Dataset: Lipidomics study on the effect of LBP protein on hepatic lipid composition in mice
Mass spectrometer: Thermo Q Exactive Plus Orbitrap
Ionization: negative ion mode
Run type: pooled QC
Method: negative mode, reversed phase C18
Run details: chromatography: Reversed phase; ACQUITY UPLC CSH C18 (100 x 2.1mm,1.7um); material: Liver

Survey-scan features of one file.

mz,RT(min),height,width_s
226.9641,12.55,1.8e5,29
1103.6041,12.55,1.7e5,8
850.5550,12.55,1.3e5,11
957.6007,12.55,1.3e5,8
750.5765,12.55,1.0e5,5
1097.5878,12.55,9.8e4,7
1207.7988,12.55,9.6e4,5
341.1065,12.55,8.3e4,15
763.6057,12.57,8.1e5,7
912.6701,12.57,4.4e5,7
626.5704,12.57,1.7e5,7
239.9013,12.57,1.3e5,16
983.6100,12.57,1.2e5,12
1051.5984,12.57,8.0e4,7
1003.6011,12.57,7.1e4,7
993.6461,12.59,6.2e5,8
1061.6328,12.59,3.0e5,5
769.6188,12.59,2.6e5,7
642.5472,12.59,2.0e5,7
1129.6195,12.59,1.6e5,5
362.9386,12.59,1.4e5,27
987.6297,12.59,9.4e4,7
917.6287,12.59,8.2e4,8
1055.6167,12.59,8.1e4,5
211.8810,12.61,7.3e4,11
824.5750,12.64,2.1e5,7
876.6738,12.64,1.9e5,6
810.5250,12.64,1.1e5,58
735.5552,12.64,8.2e4,8
908.5568,12.66,5.8e5,7
696.6114,12.66,3.3e5,8
976.5435,12.66,3.0e5,7
778.5177,12.66,2.2e5,6
726.5523,12.66,2.1e5,7
814.5536,12.66,2.0e5,7
954.6370,12.66,1.9e5,8
320.8842,12.66,1.1e5,29
882.5406,12.66,8.8e4,6
1038.5160,12.66,7.9e4,6
898.5273,12.66,7.6e4,6
683.5800,12.68,3.4e5,6
866.5849,12.68,3.2e5,7
703.5956,12.68,2.4e5,6
618.5793,12.68,2.4e5,7
677.5618,12.68,2.4e5,6
708.6116,12.68,2.2e5,7
743.6042,12.68,2.2e5,6
763.5036,12.68,2.0e5,7
700.5053,12.68,1.7e5,6
1044.5303,12.68,1.6e5,7
884.7342,12.68,1.4e5,4
830.5415,12.68,1.4e5,8
698.5058,12.68,1.3e5,6
970.5278,12.68,9.1e4,6
870.5462,12.68,8.7e4,8
902.5458,12.68,8.7e4,6
1112.5178,12.68,7.4e4,7
1002.5605,12.68,7.4e4,6
1185.7279,12.68,7.1e4,14
848.6102,12.71,3.8e5,6
310.9289,12.71,3.2e5,29
670.5955,12.71,2.8e5,8
752.5029,12.71,1.5e5,7
254.9151,12.71,1.4e5,22
1163.7445,12.71,1.3e5,18
934.5740,12.71,9.1e4,10
832.6041,12.71,9.0e4,14
660.5673,12.71,8.4e4,7
687.5818,12.71,7.9e4,10
368.8872,12.71,7.5e4,22
456.8586,12.71,7.4e4,15
384.9329,12.73,5.3e5,25
934.6614,12.73,4.6e5,6
780.5881,12.73,3.8e5,7
527.4437,12.73,3.6e5,8
446.9030,12.73,3.0e5,26
582.8776,12.73,1.4e5,15
886.7433,12.73,9.8e4,7
468.8937,12.73,9.5e4,20
656.8818,12.73,8.3e4,19
436.8750,12.73,7.9e4,25
827.5597,12.73,7.8e4,15
650.8650,12.73,7.7e4,20
430.9257,12.73,7.5e4,23
848.5717,12.73,7.2e4,6
592.5639,12.75,4.8e5,5
847.6399,12.75,4.3e5,5
651.5468,12.75,3.6e5,7
677.5813,12.75,2.4e5,5
462.8756,12.75,1.9e5,25
737.4868,12.75,1.8e5,7
1189.7593,12.75,1.7e5,30
672.4910,12.75,1.6e5,5
598.8507,12.75,1.1e5,22
308.9143,12.75,7.2e4,8
990.6433,12.77,5.5e5,7
871.6544,12.77,5.0e5,5
927.6741,12.77,4.2e5,7
806.6036,12.77,2.8e5,7
890.5840,12.77,2.1e5,5
789.6208,12.77,2.0e5,7
912.6212,12.77,1.8e5,8
213.6671,12.77,1.6e5,7
809.6654,12.77,9.4e4,5
792.5879,12.77,9.1e4,5
726.6214,12.80,4.2e5,8
729.6108,12.80,2.8e5,5
995.6599,12.80,2.2e5,7
716.5947,12.80,1.5e5,11
732.6109,12.80,1.4e5,5
808.5269,12.80,1.1e5,7
718.5958,12.80,9.8e4,7
644.5937,12.82,3.8e5,7
703.5774,12.82,3.2e5,7
734.6261,12.82,2.9e5,5
928.5779,12.82,1.6e5,5
726.5196,12.82,1.0e5,5
782.6453,12.84,5.1e5,5
207.1631,12.84,3.7e5,7
886.6097,12.84,3.7e5,7
207.4139,12.84,2.0e5,7
207.1692,12.84,1.7e5,7
867.6648,12.84,1.6e5,5
203.0584,12.84,1.4e5,30
880.6145,12.84,1.3e5,5
954.5965,12.84,1.3e5,9
841.6300,12.84,1.2e5,5
980.6052,12.84,7.8e4,9
841.7245,12.84,7.4e4,33
901.6579,12.86,6.0e5,8
378.9159,12.86,4.2e5,26
700.6054,12.86,3.0e5,7
969.6454,12.86,2.7e5,8
1032.6145,12.86,2.2e5,7
763.5034,12.86,1.3e5,11
958.6104,12.86,1.3e5,7
850.6512,12.86,1.2e5,5
452.9199,12.89,5.0e5,25
318.7351,12.89,4.7e5,25
618.5788,12.89,3.3e5,7
520.9069,12.89,3.2e5,23
677.5617,12.89,3.0e5,5
724.4534,12.89,2.9e5,5
824.6091,12.89,2.3e5,11
514.8900,12.89,2.2e5,23
588.8944,12.89,2.0e5,8
703.5985,12.89,1.8e5,7
632.5172,12.89,1.6e5,6
778.5588,12.89,1.6e5,8
698.5052,12.89,1.4e5,5
856.6158,12.89,1.2e5,5
442.8911,12.89,1.1e5,20
374.9041,12.89,1.1e5,8
700.5038,12.89,1.0e5,5
1037.6324,12.89,9.9e4,5
400.9066,12.89,9.5e4,22
706.5951,12.89,8.3e4,8
1215.7745,12.89,8.1e4,10
316.9457,12.91,7.3e5,27
939.6747,12.91,2.6e5,7
782.6026,12.91,1.4e5,7
912.6652,12.91,1.2e5,7
1007.6605,12.91,1.2e5,6
322.9021,12.91,8.4e4,7
666.8372,12.91,7.4e4,19
1004.7206,12.93,5.9e5,6
256.9533,12.95,3.0e5,59
1013.6722,12.95,1.1e5,6
686.5726,12.98,9.6e5,6
1049.6327,12.98,7.2e5,11
806.6037,12.98,3.4e5,7
830.6007,12.98,2.9e5,6
945.6850,12.98,2.6e5,8
929.6331,12.98,2.1e5,8
768.4784,12.98,1.4e5,6
990.5944,12.98,1.2e5,8
997.6213,12.98,1.2e5,10
995.5624,12.98,1.1e5,16
1782.3145,12.98,1.1e5,6
1040.6075,12.98,7.6e4,11
785.6471,13.00,5.9e5,8
903.6297,13.00,5.2e5,10
211.4176,13.00,5.2e5,7
1646.3421,13.00,4.7e5,6
975.6293,13.00,4.0e5,8
991.6001,13.00,3.2e5,8
862.6597,13.00,3.0e5,8
927.5768,13.00,2.9e5,8
211.6684,13.00,2.6e5,8
211.4241,13.00,2.4e5,7
1059.5888,13.00,2.3e5,8
930.6433,13.00,2.2e5,8
1714.3287,13.00,2.1e5,6
959.6504,13.00,1.6e5,8
211.6749,13.00,1.2e5,7
676.5446,13.00,1.1e5,6
214.9984,13.00,1.0e5,69
1027.6407,13.00,9.9e4,7
493.2387,13.00,9.3e4,10
1058.5828,13.00,8.4e4,6
